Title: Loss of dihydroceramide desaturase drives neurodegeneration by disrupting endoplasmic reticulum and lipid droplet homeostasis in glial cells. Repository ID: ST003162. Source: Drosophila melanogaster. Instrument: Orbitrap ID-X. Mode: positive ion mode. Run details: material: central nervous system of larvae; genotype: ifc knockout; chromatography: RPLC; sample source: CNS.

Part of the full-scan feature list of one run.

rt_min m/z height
18.03 836.508 5.3e4
18.03 906.538 3.0e4
18.04 831.695 1.6e5
18.04 589.555 1.2e5
18.04 818.682 9.5e4
18.04 1460.140 7.6e4
18.05 568.566 1.0e5
18.05 530.348 9.7e4
18.05 814.526 5.3e4
18.05 766.553 3.3e4
18.05 1479.144 3.2e4
18.06 817.679 1.8e5
18.06 746.602 5.2e4
18.07 531.351 3.3e4
18.07 1476.135 1.9e5
18.07 1498.116 8.9e4
18.07 688.609 3.7e4
18.08 531.408 6.9e4
18.08 791.627 1.9e5
18.08 945.518 3.9e4
18.09 830.521 1.5e5
18.09 853.529 1.1e5
18.09 784.524 1.1e5
18.09 852.503 9.8e4
18.09 806.507 7.2e4
18.09 922.533 6.2e4
18.09 869.494 6.0e4
18.09 502.316 4.8e4
18.09 848.492 4.2e4
18.09 920.491 3.6e4
18.09 461.273 3.6e4
18.09 937.480 3.2e4
18.10 572.395 3.7e4
18.10 747.604 3.3e4
18.10 666.567 5.5e4
18.11 819.658 3.6e4
18.11 820.495 3.4e4
18.12 944.515 8.3e4
18.12 858.520 8.0e4
18.12 694.598 3.9e4
18.12 847.512 5.7e4
18.13 966.496 7.6e4
18.13 891.484 3.3e4
18.14 875.510 1.8e5
18.14 988.478 5.8e4
18.14 933.469 3.2e4
18.14 854.532 6.9e4
18.14 960.486 5.4e4
18.14 473.265 3.1e4
18.16 772.585 1.7e5
18.16 794.568 3.3e4
18.21 589.480 3.7e4
18.27 418.881 3.0e4
18.29 888.657 9.1e4
18.29 765.535 3.6e4
18.31 774.541 6.8e4
18.31 801.569 6.3e4
18.31 794.585 4.8e4
18.31 688.445 3.7e4
18.32 754.571 9.7e4
18.32 771.417 3.0e4
18.33 701.409 2.0e5
18.33 1342.926 1.9e5
18.33 1347.881 9.1e4
18.33 793.608 6.4e4
18.33 694.496 4.2e4
18.33 781.597 3.2e4
18.33 889.660 3.1e4
18.34 722.527 1.5e5
18.34 607.391 7.7e4
18.34 1369.936 7.1e4
18.34 751.594 7.0e4
18.34 770.413 6.6e4
18.34 794.566 3.6e4
18.34 753.423 3.1e4
18.35 718.574 8.3e4
18.36 887.654 1.6e5
18.36 780.595 1.5e5
18.36 772.584 1.4e5
18.36 792.605 1.2e5
18.36 807.616 1.1e5
18.36 1417.017 1.0e5
18.36 780.569 9.0e4
18.36 1431.032 6.3e4
18.36 1104.315 6.2e4
18.36 739.552 5.4e4
18.36 1383.952 4.9e4
18.36 1374.970 4.4e4
18.36 709.545 4.0e4
18.36 261.131 3.6e4
18.36 305.157 3.4e4
18.36 915.684 3.4e4
18.36 747.407 3.0e4
18.36 777.569 5.4e4
18.36 615.496 3.8e4
18.37 720.511 7.4e4
18.37 1103.340 4.6e4
18.37 1078.303 4.5e4
18.37 565.353 3.2e4
18.38 885.531 4.2e4
18.38 1077.262 3.5e4
18.38 418.881 3.4e4
18.38 773.538 1.4e5
18.38 1113.333 1.3e5
18.39 778.571 1.9e5
18.39 1077.304 8.6e4
18.39 1116.332 7.4e4
18.39 610.541 5.9e4
18.39 1056.791 3.5e4
18.39 638.215 1.2e5
18.39 640.213 3.4e4
18.41 800.554 9.0e4
18.41 639.216 6.7e4
18.43 718.538 9.4e4
18.43 744.554 6.0e4
18.47 719.606 2.2e5
18.47 939.286 9.5e4
18.47 741.588 4.7e4
18.47 980.312 4.6e4
18.47 968.294 4.4e4
18.49 938.285 1.3e5
18.49 965.296 1.1e5
18.49 940.284 8.2e4
18.49 979.312 4.5e4
18.54 774.637 3.8e4
18.57 636.556 5.3e4
18.60 550.629 2.2e5
18.60 665.461 1.7e5
18.60 773.538 1.3e5
18.60 582.593 1.3e5
18.60 502.317 1.2e5
18.60 656.401 1.1e5
18.60 432.280 1.1e5
18.60 661.493 1.1e5
18.60 1414.007 1.0e5
18.60 534.501 9.3e4
18.60 807.616 9.2e4
18.60 849.519 9.2e4
18.60 543.342 9.2e4
18.60 801.569 9.1e4
18.60 298.347 9.1e4
18.60 527.435 8.5e4
18.60 805.493 8.5e4
18.60 768.551 8.4e4
18.60 723.512 8.3e4
18.60 952.578 8.3e4
18.60 757.593 8.3e4
18.60 924.646 8.2e4
18.60 546.400 8.1e4
18.60 253.239 8.0e4
18.60 1040.630 7.9e4
18.60 996.604 7.7e4
18.60 705.520 7.6e4
18.60 573.440 7.6e4
18.60 612.374 7.5e4
18.60 529.414 7.4e4
18.60 587.367 7.3e4
18.60 837.597 7.2e4
18.60 702.537 7.2e4
18.60 548.517 7.2e4
18.60 615.455 7.0e4
18.60 493.855 6.7e4
18.60 761.466 6.6e4
18.60 603.419 6.6e4
18.60 625.432 6.6e4
18.60 964.584 6.4e4
18.60 789.482 6.3e4
18.60 461.273 6.2e4
18.60 942.635 6.2e4
18.60 780.569 6.1e4
18.60 637.469 6.1e4
18.60 208.181 6.0e4
18.60 581.406 6.0e4
18.60 833.509 6.0e4
18.60 540.535 5.9e4
18.60 820.500 5.9e4
18.60 436.400 5.8e4
18.60 672.526 5.7e4
18.60 485.388 5.7e4
18.60 559.393 5.7e4
18.60 756.590 5.7e4
18.60 483.409 5.7e4
18.60 571.429 5.4e4
18.60 239.149 5.4e4
18.60 408.368 5.3e4
18.60 449.327 5.3e4
18.60 678.479 5.3e4
18.60 881.624 5.2e4
18.60 565.855 5.0e4
18.60 521.327 5.0e4
18.60 669.458 5.0e4
18.60 689.494 5.0e4
18.60 261.131 4.9e4
18.60 541.539 4.9e4
18.60 781.573 4.9e4
18.60 568.348 4.9e4
18.60 562.402 4.9e4
18.60 1036.770 4.9e4
18.60 701.430 4.6e4
18.60 492.454 4.6e4
